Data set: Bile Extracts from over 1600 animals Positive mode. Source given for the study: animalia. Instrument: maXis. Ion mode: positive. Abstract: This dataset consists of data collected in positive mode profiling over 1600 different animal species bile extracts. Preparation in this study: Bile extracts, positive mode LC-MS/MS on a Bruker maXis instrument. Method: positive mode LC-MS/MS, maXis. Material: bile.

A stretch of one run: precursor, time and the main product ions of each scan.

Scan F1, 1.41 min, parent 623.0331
<x>623.0321 558.0160 540.0063 477.9894 475.9924 455.9866 415.9691 413.9761 393.9689 331.9536</x>
<rel>855 323 1000 384 215 191 133 142 203 119</rel>

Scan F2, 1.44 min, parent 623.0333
<x>623.0315 558.0160 540.0069 477.9902 475.9951 455.9847 415.9729 413.9781 393.9682 331.9532</x>
<rel>942 353 1000 421 216 181 133 153 230 134</rel>

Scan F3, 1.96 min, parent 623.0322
<x>623.0324 558.0198 541.0054 540.0065 477.9877 475.9937 455.9859 415.9715 413.9767 393.9702</x>
<rel>933 363 129 1000 395 247 203 136 149 286</rel>

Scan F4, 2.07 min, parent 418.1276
<x>321.1400 209.0551 207.0555 189.0440 181.0531 179.0580 141.0182 138.9940 127.0124 125.0128</x>
<rel>227 304 1000 231 221 737 255 620 194 484</rel>

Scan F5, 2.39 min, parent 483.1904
<x>308.1605 307.1609 291.1416 290.1483 289.1456 249.0760 235.0835 233.0848 222.0703 194.0658</x>
<rel>106 238 220 88 325 93 252 1000 184 79</rel>

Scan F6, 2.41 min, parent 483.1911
<x>307.1500 291.1451 290.1548 289.1450 235.0826 234.0710 233.0845 222.0638 208.0720 204.0514</x>
<rel>364 170 120 590 670 133 1000 283 106 117</rel>

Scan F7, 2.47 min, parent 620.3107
<x>558.0153 541.0071 540.0062 477.9892 475.9908 455.9872 415.9704 413.9756 393.9680 331.9529</x>
<rel>307 117 1000 367 206 197 143 116 215 106</rel>

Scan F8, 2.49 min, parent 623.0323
<x>623.0326 558.0154 541.0102 540.0049 477.9873 475.9930 455.9871 415.9732 413.9755 393.9700</x>
<rel>1000 379 142 980 335 216 195 134 150 203</rel>

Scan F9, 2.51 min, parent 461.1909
<x>286.1613 285.1586 268.1504 267.1485 255.1480 239.1531 176.0943 175.0860 163.0855 135.0913</x>
<rel>194 1000 50 272 143 69 109 42 109 67</rel>

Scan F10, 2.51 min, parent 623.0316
<x>623.0310 558.0173 541.0094 540.0054 477.9888 475.9909 455.9880 415.9697 413.9761 393.9721</x>
<rel>997 385 136 1000 409 232 207 149 161 255</rel>

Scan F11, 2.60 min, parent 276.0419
<x>213.1176 204.0452 186.0323 169.0903 163.0324 156.0095 149.0235 142.0773 124.0875 108.0435</x>
<rel>229 1000 103 99 118 361 91 101 867 477</rel>

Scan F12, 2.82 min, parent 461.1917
<x>286.1594 285.1578 267.1494 255.1456 247.1418 239.1467 238.0927 207.0572 176.0929 137.1091</x>
<rel>246 1000 314 99 77 80 77 86 97 82</rel>

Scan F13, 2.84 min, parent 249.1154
<x>208.0697 207.0787 206.0725 171.1069 170.0745 168.0385 166.0431 152.0627 139.0292 110.0934</x>
<rel>319 204 1000 277 293 289 641 227 302 165</rel>

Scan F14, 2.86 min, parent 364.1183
<x>364.1200 320.1202 319.1158 318.1149 300.1025 272.1100 260.0735</x>
<rel>381 52 141 1000 95 44 32</rel>

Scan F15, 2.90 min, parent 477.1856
<x>302.1522 301.1520 273.0173 266.1413 254.1371 240.0921 238.0981 226.0873 127.0084 108.0436</x>
<rel>193 1000 43 143 55 52 70 42 52 148</rel>

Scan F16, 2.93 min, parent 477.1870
<x>302.1557 301.1533 283.1451 267.1404 266.1380 254.1365 238.0981 226.0888 198.0912 108.0445</x>
<rel>177 1000 36 33 113 31 47 43 38 139</rel>

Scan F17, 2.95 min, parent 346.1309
<x>327.0811 305.0828 304.0845 286.0715 271.1064 258.0773 240.0669 225.0997 197.0499 184.0429</x>
<rel>176 209 886 300 303 1000 319 309 221 192</rel>

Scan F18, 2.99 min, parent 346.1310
<x>304.0842 286.0720 271.1049 258.0779 240.0712 225.0979 197.0551 184.0473 184.0331 176.0210</x>
<rel>649 208 454 1000 252 412 289 153 129 129</rel>

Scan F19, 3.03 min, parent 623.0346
<x>623.0325 558.0163 541.0090 540.0062 477.9881 475.9940 455.9819 415.9722 413.9761 393.9706</x>
<rel>1000 301 121 977 377 244 189 137 140 228</rel>

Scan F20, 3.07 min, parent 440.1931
<x>399.0957 239.1151 237.1132 223.0920 222.0848 221.0968 220.0889 154.0436 138.0546 126.0526</x>
<rel>126 194 521 125 382 505 1000 253 139 510</rel>

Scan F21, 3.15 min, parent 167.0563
<x>167.0577 161.0535 160.0255 151.0228 133.0141 120.9775 120.0779 111.0561 103.0484 102.0459</x>
<rel>915 351 320 414 473 648 1000 315 315 311</rel>

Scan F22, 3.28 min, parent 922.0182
<x>922.0141 789.9825 742.1155 528.1354 479.0949 321.9348 301.1288 300.1221 299.1083 271.0625</x>
<rel>1000 20 17 14 18 14 16 18 16 64</rel>

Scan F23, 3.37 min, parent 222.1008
<x>205.0374 180.0596 177.0477 170.0687 169.0665 163.0310 162.0241 142.0782 141.0696 125.0137</x>
<rel>122 120 299 245 135 146 156 1000 334 436</rel>

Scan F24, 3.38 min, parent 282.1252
<x>205.0391 204.0586 179.0359 177.0474 170.0727 169.0645 163.0284 142.0775 141.0694 128.0615</x>
<rel>551 273 366 1000 248 266 374 937 271 275</rel>

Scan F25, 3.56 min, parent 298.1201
<x>223.0345 221.0358 203.0275 195.0396 193.0407 179.0239 158.0721 151.0326 139.0086 137.0148</x>
<rel>301 693 333 360 1000 371 378 402 268 495</rel>

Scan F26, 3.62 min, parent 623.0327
<x>623.0312 558.0163 540.0057 477.9897 475.9923 455.9874 415.9741 413.9766 393.9714 331.9533</x>
<rel>1000 323 968 427 237 185 146 139 232 125</rel>

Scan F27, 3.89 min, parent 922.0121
<x>922.0087 565.2651 380.2145 379.2137 331.2248 319.2282 313.2142 295.2092 277.1285 204.0879</x>
<rel>1000 26 48 107 28 23 27 39 26 42</rel>

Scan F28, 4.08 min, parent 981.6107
<x>498.2867 481.2815 480.2768 466.3158 463.2695 462.2657 430.2956 413.2865 412.2825 337.2513</x>
<rel>201 101 371 101 324 1000 333 118 404 241</rel>

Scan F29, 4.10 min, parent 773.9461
<x>516.2972 499.2909 498.2866 481.2795 480.2761 464.2669 463.2687 462.2655 338.2563 337.2510</x>
<rel>106 88 287 124 419 84 294 1000 39 150</rel>

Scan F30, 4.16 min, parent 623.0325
<x>623.0316 558.0182 540.0054 477.9891 475.9944 455.9873 415.9718 413.9765 393.9697 331.9522</x>
<rel>948 372 1000 375 233 201 137 147 228 118</rel>
